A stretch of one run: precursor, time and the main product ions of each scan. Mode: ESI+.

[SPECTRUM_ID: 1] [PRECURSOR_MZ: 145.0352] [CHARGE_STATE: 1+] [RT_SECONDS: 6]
Peak m/z & height \\
84.9598 & 25 \\
97.0076 & 11 \\
102.9703 & 6 \\
121.9660 & 6 \\
122.0192 & 100 \\
//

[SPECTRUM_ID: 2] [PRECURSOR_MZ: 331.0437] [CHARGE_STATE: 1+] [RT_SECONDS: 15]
Peak m/z & height \\
56.9653 & 42 \\
80.9480 & 89 \\
82.9450 & 80 \\
96.9219 & 100 \\
98.9190 & 36 \\
130.0171 & 6 \\
134.0187 & 6 \\
164.0227 & 8 \\
199.0754 & 20 \\
217.0855 & 14 \\
225.0549 & 59 \\
234.9819 & 6 \\
243.0651 & 58 \\
244.0685 & 6 \\
261.0757 & 7 \\
269.0442 & 40 \\
287.0550 & 81 \\
305.0651 & 26 \\
//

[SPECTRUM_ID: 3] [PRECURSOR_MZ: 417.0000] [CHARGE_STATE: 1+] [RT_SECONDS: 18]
Peak m/z & height \\
62.9822 & 5 \\
80.9482 & 8 \\
96.9219 & 4 \\
191.0406 & 4 \\
199.9906 & 33 \\
255.0331 & 10 \\
269.0480 & 6 \\
323.0189 & 8 \\
337.0360 & 5 \\
359.0439 & 11 \\
381.0257 & 100 \\
382.0277 & 6 \\
//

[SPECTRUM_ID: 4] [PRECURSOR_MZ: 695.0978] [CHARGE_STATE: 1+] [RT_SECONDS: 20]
Peak m/z & height \\
62.9822 & 4 \\
199.9908 & 7 \\
203.0765 & 7 \\
204.0243 & 19 \\
269.0470 & 26 \\
287.0591 & 14 \\
301.0405 & 6 \\
315.0802 & 13 \\
337.0616 & 65 \\
359.0443 & 100 \\
403.0072 & 17 \\
532.1156 & 4 \\
//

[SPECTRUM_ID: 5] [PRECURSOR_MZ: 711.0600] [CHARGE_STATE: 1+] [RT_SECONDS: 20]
Peak m/z & height \\
132.0035 & 11 \\
138.0535 & 7 \\
184.0797 & 4 \\
203.0767 & 11 \\
204.0245 & 31 \\
217.0567 & 6 \\
221.0859 & 6 \\
233.0497 & 5 \\
278.8396 & 5 \\
318.2050 & 5 \\
337.0615 & 100 \\
353.0350 & 10 \\
375.0157 & 11 \\
384.8864 & 5 \\
390.7179 & 5 \\
396.9925 & 8 \\
571.6424 & 5 \\
//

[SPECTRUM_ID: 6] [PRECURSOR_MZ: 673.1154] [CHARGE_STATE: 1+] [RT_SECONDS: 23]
Peak m/z & height \\
204.0238 & 4 \\
315.0793 & 71 \\
337.0620 & 100 \\
368.3651 & 4 \\
381.0236 & 24 \\
//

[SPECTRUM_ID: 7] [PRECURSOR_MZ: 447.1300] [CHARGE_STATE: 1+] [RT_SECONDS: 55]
Peak m/z & height \\
58.0349 & 4 \\
200.1031 & 5 \\
261.0543 & 100 \\
279.0646 & 48 \\
402.1106 & 5 \\
430.1069 & 11 \\
447.1331 & 9 \\
//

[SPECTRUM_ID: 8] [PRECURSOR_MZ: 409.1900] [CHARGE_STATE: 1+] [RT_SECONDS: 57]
Peak m/z & height \\
63.0350 & 5 \\
146.0598 & 13 \\
188.0708 & 100 \\
205.0973 & 15 \\
254.0983 & 6 \\
//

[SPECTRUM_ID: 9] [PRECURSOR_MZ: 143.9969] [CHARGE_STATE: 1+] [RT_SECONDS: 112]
Peak m/z & height \\
84.9597 & 100 \\
97.0076 & 19 \\
102.9701 & 25 \\
120.0235 & 47 \\
120.9808 & 12 \\
122.0192 & 49 \\
//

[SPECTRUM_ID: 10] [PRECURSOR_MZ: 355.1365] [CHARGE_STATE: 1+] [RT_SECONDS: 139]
Peak m/z & height \\
76.9956 & 6 \\
190.1226 & 38 \\
355.1361 & 100 \\
//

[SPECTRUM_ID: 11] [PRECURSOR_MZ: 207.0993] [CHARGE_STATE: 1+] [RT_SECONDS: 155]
Peak m/z & height \\
84.9597 & 100 \\
102.9701 & 25 \\
120.9808 & 7 \\
125.9862 & 7 \\
143.9968 & 31 \\
149.0600 & 4 \\
207.0987 & 55 \\
//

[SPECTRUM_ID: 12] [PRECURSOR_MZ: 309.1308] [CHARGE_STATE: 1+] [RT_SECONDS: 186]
Peak m/z & height \\
86.9135 & 5 \\
120.0108 & 7 \\
198.9953 & 6 \\
259.9363 & 6 \\
290.1760 & 7 \\
309.1307 & 100 \\
//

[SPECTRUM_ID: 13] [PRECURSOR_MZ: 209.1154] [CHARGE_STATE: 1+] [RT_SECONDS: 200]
Peak m/z & height \\
59.0121 & 5 \\
84.9599 & 100 \\
102.9703 & 14 \\
120.9808 & 11 \\
122.8337 & 5 \\
143.9966 & 14 \\
149.0598 & 9 \\
184.9737 & 6 \\
209.1140 & 26 \\
//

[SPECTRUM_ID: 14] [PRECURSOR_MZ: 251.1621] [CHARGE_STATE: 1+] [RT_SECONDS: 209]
Peak m/z & height \\
80.9482 & 5 \\
108.9386 & 3 \\
229.0748 & 5 \\
251.1611 & 100 \\
//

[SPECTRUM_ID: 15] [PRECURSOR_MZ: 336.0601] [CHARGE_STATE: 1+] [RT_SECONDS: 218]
Peak m/z & height \\
123.0824 & 20 \\
286.9074 & 21 \\
308.1792 & 26 \\
318.2057 & 34 \\
336.0624 & 100 \\
//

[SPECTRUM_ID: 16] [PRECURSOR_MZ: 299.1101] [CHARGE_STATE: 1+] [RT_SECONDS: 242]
Peak m/z & height \\
89.0616 & 11 \\
128.1437 & 15 \\
225.1023 & 23 \\
271.1446 & 100 \\
299.1089 & 55 \\
//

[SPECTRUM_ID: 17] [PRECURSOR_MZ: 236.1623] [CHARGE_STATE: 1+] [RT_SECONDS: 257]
Peak m/z & height \\
179.8775 & 7 \\
218.1904 & 100 \\
236.1622 & 57 \\
//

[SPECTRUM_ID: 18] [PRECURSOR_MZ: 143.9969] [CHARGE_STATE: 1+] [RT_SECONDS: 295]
Peak m/z & height \\
56.9652 & 8 \\
60.9581 & 10 \\
62.9295 & 21 \\
70.0129 & 7 \\
79.0181 & 40 \\
84.9598 & 72 \\
88.0233 & 32 \\
97.0077 & 14 \\
102.9702 & 17 \\
103.9555 & 9 \\
120.0237 & 29 \\
120.9648 & 10 \\
120.9808 & 6 \\
121.9662 & 100 \\
122.0193 & 85 \\
//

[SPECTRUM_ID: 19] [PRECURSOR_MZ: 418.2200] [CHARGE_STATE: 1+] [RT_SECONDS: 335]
Peak m/z & height \\
119.0856 & 100 \\
120.0889 & 71 \\
121.0923 & 17 \\
//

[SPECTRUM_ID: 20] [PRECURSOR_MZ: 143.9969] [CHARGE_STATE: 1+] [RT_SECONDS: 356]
Peak m/z & height \\
56.9653 & 13 \\
62.9295 & 9 \\
70.0128 & 17 \\
79.0180 & 100 \\
84.9597 & 31 \\
88.0232 & 69 \\
97.0077 & 5 \\
97.0281 & 5 \\
102.9704 & 10 \\
103.9553 & 9 \\
120.0237 & 10 \\
120.9648 & 8 \\
121.9661 & 73 \\
122.0193 & 28 \\
//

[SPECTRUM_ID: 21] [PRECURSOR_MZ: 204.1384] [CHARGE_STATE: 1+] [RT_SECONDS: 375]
Peak m/z & height \\
72.9373 & 11 \\
113.9636 & 100 \\
131.9741 & 53 \\
154.9902 & 11 \\
204.1390 & 65 \\
//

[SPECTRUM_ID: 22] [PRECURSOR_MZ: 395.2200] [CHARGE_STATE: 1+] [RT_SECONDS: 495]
Peak m/z & height \\
116.9720 & 48 \\
116.9842 & 22 \\
131.0000 & 28 \\
145.0156 & 29 \\
158.9952 & 35 \\
170.9952 & 25 \\
173.0108 & 68 \\
174.9898 & 84 \\
177.0052 & 48 \\
181.0517 & 22 \\
187.0263 & 29 \\
189.0056 & 92 \\
191.0210 & 18 \\
203.0213 & 22 \\
313.1661 & 41 \\
330.1798 & 25 \\
331.1779 & 100 \\
349.1883 & 61 \\
//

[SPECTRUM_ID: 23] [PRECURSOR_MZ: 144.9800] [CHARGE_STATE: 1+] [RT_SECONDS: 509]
Peak m/z & height \\
62.9294 & 19 \\
103.9555 & 10 \\
121.9661 & 100 \\
//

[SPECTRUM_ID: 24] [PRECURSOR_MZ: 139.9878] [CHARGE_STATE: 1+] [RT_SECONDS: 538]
Peak m/z & height \\
57.9352 & 17 \\
72.9374 & 5 \\
98.9612 & 8 \\
113.9635 & 4 \\
116.9718 & 100 \\
139.9878 & 4 \\
//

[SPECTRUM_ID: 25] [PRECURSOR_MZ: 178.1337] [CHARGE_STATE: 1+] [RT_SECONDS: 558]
Peak m/z & height \\
76.0564 & 4 \\
88.0214 & 8 \\
102.9479 & 5 \\
110.0217 & 4 \\
115.1086 & 4 \\
132.9584 & 5 \\
137.0949 & 5 \\
155.9744 & 24 \\
178.1343 & 100 \\
//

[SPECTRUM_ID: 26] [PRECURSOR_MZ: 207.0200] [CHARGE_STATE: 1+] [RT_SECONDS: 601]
Peak m/z & height \\
115.9640 & 100 \\
116.9718 & 6 \\
133.9745 & 38 \\
165.9911 & 8 \\
184.0017 & 11 \\
//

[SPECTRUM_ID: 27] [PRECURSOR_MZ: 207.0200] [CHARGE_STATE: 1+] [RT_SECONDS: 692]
Peak m/z & height \\
115.9640 & 100 \\
133.9746 & 38 \\
165.9912 & 9 \\
184.0013 & 13 \\
//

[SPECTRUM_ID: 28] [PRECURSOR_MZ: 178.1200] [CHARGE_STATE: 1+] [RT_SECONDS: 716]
Peak m/z & height \\
58.0656 & 11 \\
70.9419 & 8 \\
84.9376 & 15 \\
96.9377 & 18 \\
102.9482 & 27 \\
112.9665 & 13 \\
114.9480 & 12 \\
118.9431 & 11 \\
119.0490 & 17 \\
119.9510 & 13 \\
128.9509 & 8 \\
132.9585 & 22 \\
137.9639 & 11 \\
140.9510 & 22 \\
142.9667 & 16 \\
146.9738 & 9 \\
155.9746 & 100 \\
178.1201 & 30 \\
//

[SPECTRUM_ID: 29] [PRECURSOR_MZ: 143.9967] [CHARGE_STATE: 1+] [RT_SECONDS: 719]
Peak m/z & height \\
56.9652 & 16 \\
60.9580 & 13 \\
61.9281 & 4 \\
62.9294 & 17 \\
70.0128 & 13 \\
79.0180 & 100 \\
84.9597 & 75 \\
88.0231 & 69 \\
97.0076 & 7 \\
102.9701 & 17 \\
103.9552 & 9 \\
120.0235 & 9 \\
120.9648 & 24 \\
120.9803 & 8 \\
121.9660 & 89 \\
122.0191 & 42 \\
//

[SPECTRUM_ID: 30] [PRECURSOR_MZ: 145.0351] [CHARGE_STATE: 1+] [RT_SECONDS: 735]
Peak m/z & height \\
62.9294 & 6 \\
84.9597 & 15 \\
97.0076 & 10 \\
121.9661 & 30 \\
122.0191 & 100 \\
//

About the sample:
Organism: Homo sapiens
MS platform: Q Exactive
Preparation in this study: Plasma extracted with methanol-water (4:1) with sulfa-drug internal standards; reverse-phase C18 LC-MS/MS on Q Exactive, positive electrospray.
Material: blood plasma
Sampling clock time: 11:15
Clinical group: sleep deprivation
Method: C18 positive mode Q Exactive
Extract: methanol-water (4:1)
Time: Visit1
Data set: ONR Primary - Human-Plasma
